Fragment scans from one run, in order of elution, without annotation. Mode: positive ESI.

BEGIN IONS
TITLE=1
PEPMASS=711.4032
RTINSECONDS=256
199.1056 6
227.1028 28
229.1521 6
298.1778 7
344.1815 100
345.1859 17
397.2461 10
496.3120 15
497.3141 6
583.3294 10
END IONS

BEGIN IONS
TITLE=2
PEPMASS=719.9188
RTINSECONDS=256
227.0979 20
245.1123 18
344.1819 100
345.1821 17
369.2491 14
397.2454 15
472.2447 12
496.3094 47
508.2804 14
583.3378 17
END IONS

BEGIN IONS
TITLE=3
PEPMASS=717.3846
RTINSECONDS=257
245.1133 100
344.1826 11
409.2101 35
410.2096 12
480.2824 13
508.2741 46
509.2810 16
583.3186 38
584.3207 16
607.3438 17
END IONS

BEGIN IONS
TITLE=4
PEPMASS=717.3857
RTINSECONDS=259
245.1128 100
246.1156 13
381.2104 7
409.2101 32
410.2166 8
508.2757 35
509.2812 10
583.3260 31
584.3271 10
607.3448 20
END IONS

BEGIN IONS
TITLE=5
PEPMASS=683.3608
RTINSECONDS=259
162.0687 6
181.1779 6
213.0862 9
230.1116 100
231.1151 8
245.1169 13
352.2140 6
355.1849 16
360.1932 11
443.2106 6
END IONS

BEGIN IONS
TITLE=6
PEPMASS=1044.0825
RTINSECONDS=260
201.1262 5
245.1118 100
246.1186 12
373.1740 20
374.1875 5
583.3169 4
827.4260 27
828.4366 15
829.4280 9
927.4827 4
END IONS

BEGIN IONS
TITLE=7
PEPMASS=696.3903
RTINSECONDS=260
200.1396 30
228.1317 10
230.1115 6
245.1131 100
246.1158 10
342.1841 7
427.2750 5
455.2717 6
583.3234 22
638.3510 8
END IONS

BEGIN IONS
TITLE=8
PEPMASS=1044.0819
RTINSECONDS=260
245.1131 100
246.1132 23
247.1153 4
373.1670 12
583.3402 4
584.3288 5
827.4286 22
828.4389 16
829.4417 10
926.5010 4
END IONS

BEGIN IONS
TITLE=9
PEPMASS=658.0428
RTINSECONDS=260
169.1295 9
229.1562 17
245.1127 100
246.1176 16
296.1980 14
344.1860 8
455.2655 20
583.3238 21
584.3299 11
638.3384 9
END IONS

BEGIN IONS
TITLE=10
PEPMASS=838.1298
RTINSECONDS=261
245.1138 100
342.1820 4
373.1714 12
455.2725 6
583.3189 13
584.3239 12
638.3467 5
653.3672 13
654.3698 9
834.4765 5
END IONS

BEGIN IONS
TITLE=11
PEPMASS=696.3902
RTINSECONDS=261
200.1387 23
228.1342 13
245.1137 100
246.1152 18
342.1759 7
344.1818 6
427.2664 6
455.2664 7
583.3240 18
584.3229 13
END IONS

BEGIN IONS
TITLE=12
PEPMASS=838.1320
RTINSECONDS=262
229.1212 4
244.1242 6
245.1132 100
246.1153 9
395.2651 4
583.3214 21
635.3627 5
653.3623 13
654.3642 7
827.4298 7
END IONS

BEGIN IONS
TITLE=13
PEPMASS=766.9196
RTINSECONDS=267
227.1035 25
344.1780 100
345.1884 20
409.2083 38
508.2770 84
509.2819 24
583.3232 43
584.3187 16
607.3450 77
608.3459 19
END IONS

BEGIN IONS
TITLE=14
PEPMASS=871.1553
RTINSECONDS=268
200.1495 9
227.1022 9
245.1094 10
342.1823 11
344.1801 100
345.1842 23
583.3214 37
584.3242 24
653.3633 32
654.3596 13
END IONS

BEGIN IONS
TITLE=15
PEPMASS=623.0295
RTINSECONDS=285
331.9528 13
393.9695 21
415.9724 15
455.9865 18
475.9925 20
477.9909 43
540.0064 100
541.0096 11
558.0174 34
623.0320 97
END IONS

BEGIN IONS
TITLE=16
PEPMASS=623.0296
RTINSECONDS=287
393.9710 19
413.9773 14
415.9710 11
455.9901 13
475.9960 20
477.9908 35
540.0068 88
541.0098 11
558.0193 28
623.0313 100
END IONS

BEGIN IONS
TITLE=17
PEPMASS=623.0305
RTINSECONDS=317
393.9706 20
413.9761 13
415.9731 16
455.9869 18
475.9940 20
477.9901 39
540.0066 81
541.0058 11
558.0165 33
623.0319 100
END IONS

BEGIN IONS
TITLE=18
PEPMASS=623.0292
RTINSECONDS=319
393.9735 21
413.9769 12
415.9708 14
455.9890 17
475.9929 21
477.9885 35
540.0063 97
541.0054 13
558.0156 39
623.0331 100
END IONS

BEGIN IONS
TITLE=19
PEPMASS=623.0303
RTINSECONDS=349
393.9713 20
413.9766 15
415.9718 12
455.9876 16
475.9947 19
477.9900 43
540.0059 100
541.0069 13
558.0170 29
623.0318 95
END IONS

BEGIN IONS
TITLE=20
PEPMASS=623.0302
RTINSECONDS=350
393.9713 15
413.9763 11
415.9714 15
455.9857 16
475.9931 20
477.9895 41
540.0076 92
541.0101 13
558.0178 30
623.0316 100
END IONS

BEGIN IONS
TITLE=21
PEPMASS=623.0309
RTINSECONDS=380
393.9698 18
413.9774 14
415.9746 17
455.9877 20
475.9938 20
477.9908 41
540.0064 100
541.0122 12
558.0168 34
623.0325 89
END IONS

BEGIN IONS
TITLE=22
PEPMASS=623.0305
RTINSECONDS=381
393.9724 27
413.9784 13
415.9732 12
455.9884 18
475.9932 22
477.9898 36
540.0062 100
541.0127 12
558.0160 29
623.0328 91
END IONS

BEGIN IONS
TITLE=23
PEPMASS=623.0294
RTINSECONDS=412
393.9688 20
413.9779 11
415.9716 11
455.9892 16
475.9941 16
477.9883 33
540.0065 86
541.0101 9
558.0200 34
623.0323 100
END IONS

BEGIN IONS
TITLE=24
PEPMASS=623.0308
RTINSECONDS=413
393.9706 21
413.9770 13
415.9727 13
455.9889 15
475.9934 18
477.9887 39
540.0072 100
541.0057 13
558.0172 32
623.0308 94
END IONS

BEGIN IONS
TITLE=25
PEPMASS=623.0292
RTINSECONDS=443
331.9554 13
393.9729 22
413.9775 12
415.9727 17
455.9894 14
475.9926 19
477.9888 34
540.0067 100
558.0188 32
623.0328 84
END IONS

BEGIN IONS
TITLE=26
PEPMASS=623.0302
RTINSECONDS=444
393.9690 21
413.9786 13
415.9701 16
455.9850 21
475.9929 24
477.9898 37
540.0052 92
541.0081 12
558.0168 30
623.0317 100
END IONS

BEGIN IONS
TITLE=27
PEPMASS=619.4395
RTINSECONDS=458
289.9399 10
393.9734 20
413.9724 10
415.9741 17
455.9886 22
475.9943 18
477.9886 37
540.0085 100
541.0063 12
558.0209 30
END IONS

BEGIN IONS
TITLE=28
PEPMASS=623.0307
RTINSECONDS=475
331.9561 14
393.9690 17
413.9740 16
415.9720 16
475.9950 28
477.9898 45
540.0042 100
541.0081 12
558.0173 28
623.0314 95
END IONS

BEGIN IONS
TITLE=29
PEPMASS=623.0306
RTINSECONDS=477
393.9718 17
413.9795 17
415.9725 16
455.9894 16
475.9932 23
477.9886 38
540.0053 89
541.0062 11
558.0187 35
623.0315 100
END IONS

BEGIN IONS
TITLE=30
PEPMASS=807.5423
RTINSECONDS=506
86.0958 1
271.1158 1
283.2644 1
354.9854 1
807.5443 100
END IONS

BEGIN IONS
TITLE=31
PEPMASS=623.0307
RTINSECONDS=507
393.9708 20
413.9819 10
415.9709 11
455.9879 12
475.9943 19
477.9896 43
540.0093 85
541.0106 14
558.0153 31
623.0328 100
END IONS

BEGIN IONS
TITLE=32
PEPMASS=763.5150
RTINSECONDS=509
763.4343 2
763.5168 100
END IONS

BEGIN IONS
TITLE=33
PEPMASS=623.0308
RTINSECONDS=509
393.9732 12
413.9726 12
415.9732 9
455.9888 14
475.9932 11
477.9896 39
540.0080 87
541.0121 14
558.0159 28
623.0314 100
END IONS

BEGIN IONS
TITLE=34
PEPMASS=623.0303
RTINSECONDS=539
393.9713 20
413.9748 18
415.9738 20
455.9874 20
475.9901 22
477.9916 49
540.0073 100
541.0050 19
558.0179 36
623.0317 98
END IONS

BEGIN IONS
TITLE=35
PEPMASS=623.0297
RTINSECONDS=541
351.9598 13
393.9700 20
413.9796 15
415.9731 10
455.9905 16
475.9950 22
477.9883 41
540.0076 100
558.0148 45
623.0311 99
END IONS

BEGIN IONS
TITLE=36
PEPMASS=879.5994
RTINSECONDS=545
676.8867 3
879.6017 100
END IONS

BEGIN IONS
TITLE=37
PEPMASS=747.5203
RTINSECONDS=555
311.2965 1
747.5224 100
END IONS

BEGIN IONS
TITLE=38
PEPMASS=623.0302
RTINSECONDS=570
331.9534 12
393.9721 17
413.9752 14
415.9695 13
455.9874 21
475.9950 18
477.9908 42
540.0074 100
558.0152 46
623.0330 93
END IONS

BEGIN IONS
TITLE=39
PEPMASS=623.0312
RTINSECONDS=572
393.9706 19
413.9749 10
415.9718 15
455.9871 18
475.9948 20
477.9924 33
540.0074 100
541.0106 10
558.0196 29
623.0339 76
END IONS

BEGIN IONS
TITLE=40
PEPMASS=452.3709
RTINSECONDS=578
189.0119 16
208.1035 6
301.1454 19
412.9799 5
413.2672 100
414.2709 15
END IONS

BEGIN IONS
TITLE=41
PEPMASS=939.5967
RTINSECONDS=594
939.4570 4
939.5920 100
940.0864 4
END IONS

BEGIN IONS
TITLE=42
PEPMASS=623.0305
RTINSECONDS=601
331.9552 13
393.9697 25
413.9761 18
455.9861 21
475.9940 24
477.9893 41
540.0064 99
541.0057 16
558.0161 34
623.0319 100
END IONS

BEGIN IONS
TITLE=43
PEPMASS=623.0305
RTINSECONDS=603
351.9620 10
393.9713 20
413.9763 15
415.9735 13
455.9842 17
475.9922 23
477.9889 42
540.0068 100
558.0173 29
623.0314 95
END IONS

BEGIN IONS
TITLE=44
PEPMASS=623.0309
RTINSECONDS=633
393.9696 20
413.9768 14
415.9705 10
455.9867 21
475.9957 22
477.9870 36
540.0068 100
541.0063 12
558.0174 31
623.0308 92
END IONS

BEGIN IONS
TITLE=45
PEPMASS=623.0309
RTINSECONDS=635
393.9711 20
413.9761 12
415.9711 13
455.9859 18
475.9954 24
477.9900 34
540.0060 100
541.0100 12
558.0157 32
623.0326 91
END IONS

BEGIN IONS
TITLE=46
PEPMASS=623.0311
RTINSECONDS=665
393.9718 24
413.9793 17
415.9726 15
455.9886 17
475.9926 19
477.9881 40
540.0059 100
541.0089 13
558.0187 34
623.0316 92
END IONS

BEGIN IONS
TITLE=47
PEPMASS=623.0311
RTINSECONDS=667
393.9701 11
413.9772 10
415.9753 12
455.9867 18
475.9917 24
477.9886 33
540.0054 91
541.0066 14
558.0154 28
623.0321 100
END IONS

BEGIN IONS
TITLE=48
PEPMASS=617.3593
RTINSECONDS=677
177.1170 17
219.1770 27
220.1757 30
259.1685 37
336.1267 76
337.1222 21
351.1273 19
356.1259 24
615.4641 26
615.5728 100
END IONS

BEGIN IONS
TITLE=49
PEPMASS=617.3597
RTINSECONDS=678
142.0904 16
203.1418 10
219.1756 100
259.1601 15
336.1229 51
353.1232 20
458.2229 13
608.0060 13
615.5853 49
END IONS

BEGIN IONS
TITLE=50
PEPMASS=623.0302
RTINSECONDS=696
351.9633 16
393.9693 17
413.9753 25
415.9714 28
475.9932 21
477.9869 48
540.0060 93
541.0055 14
558.0121 34
623.0311 100
END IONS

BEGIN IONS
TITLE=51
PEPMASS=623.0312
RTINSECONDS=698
290.9295 18
309.9493 15
351.9582 16
393.9701 34
413.9797 18
475.9916 20
477.9898 48
540.0060 100
558.0100 33
623.0309 88
END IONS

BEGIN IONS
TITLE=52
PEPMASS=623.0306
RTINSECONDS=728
158.9639 32
177.0695 26
186.9657 24
383.1796 23
455.9828 36
477.9844 68
540.0004 42
558.0035 25
603.0168 32
623.0376 100
END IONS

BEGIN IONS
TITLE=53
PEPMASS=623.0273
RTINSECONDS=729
135.0020 18
158.9684 18
226.9464 24
420.2899 19
438.9905 18
477.9908 44
540.0246 27
542.0206 18
604.0202 20
623.0316 100
END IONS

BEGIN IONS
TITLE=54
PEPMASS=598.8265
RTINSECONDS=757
90.9765 30
132.9845 8
158.9643 97
162.0520 24
172.0318 17
176.0656 52
177.0715 9
226.9509 100
256.9109 12
256.9648 14
END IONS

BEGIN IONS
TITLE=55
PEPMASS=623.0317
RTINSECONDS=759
144.9984 29
148.0380 26
158.9613 32
176.0639 56
291.9458 26
455.9935 31
457.9859 33
540.0047 100
558.0118 50
623.0276 35
END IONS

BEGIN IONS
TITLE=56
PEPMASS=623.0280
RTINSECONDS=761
117.9624 29
176.0668 24
198.9572 27
205.0356 26
280.9966 36
331.9556 35
393.9963 37
455.9882 27
540.0097 55
623.0336 100
END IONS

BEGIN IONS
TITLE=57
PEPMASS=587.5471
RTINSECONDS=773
148.0298 6
158.9628 9
176.0667 17
177.0702 6
205.1026 6
318.9986 5
519.2542 7
587.5494 100
END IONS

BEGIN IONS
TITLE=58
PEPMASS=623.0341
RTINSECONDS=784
176.0629 32
179.9783 29
226.9484 55
260.1129 28
393.9691 65
475.9902 40
477.9887 47
540.0034 86
558.0002 31
623.0273 100
END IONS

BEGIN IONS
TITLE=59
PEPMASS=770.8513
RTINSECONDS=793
90.9777 5
158.9641 17
226.9517 100
227.9547 5
228.9563 3
294.9366 6
362.9263 25
430.9148 16
566.8928 2
702.8994 3
END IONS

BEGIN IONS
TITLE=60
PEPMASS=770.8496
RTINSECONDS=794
90.9755 4
158.9654 10
226.9515 100
227.9586 4
228.9545 2
294.9401 6
362.9256 26
430.9156 17
498.9019 3
634.8765 2
END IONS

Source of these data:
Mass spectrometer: maXis
Time: 3 h
Setting: bioreactor
Data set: Bile Acid Bioreactor Samples
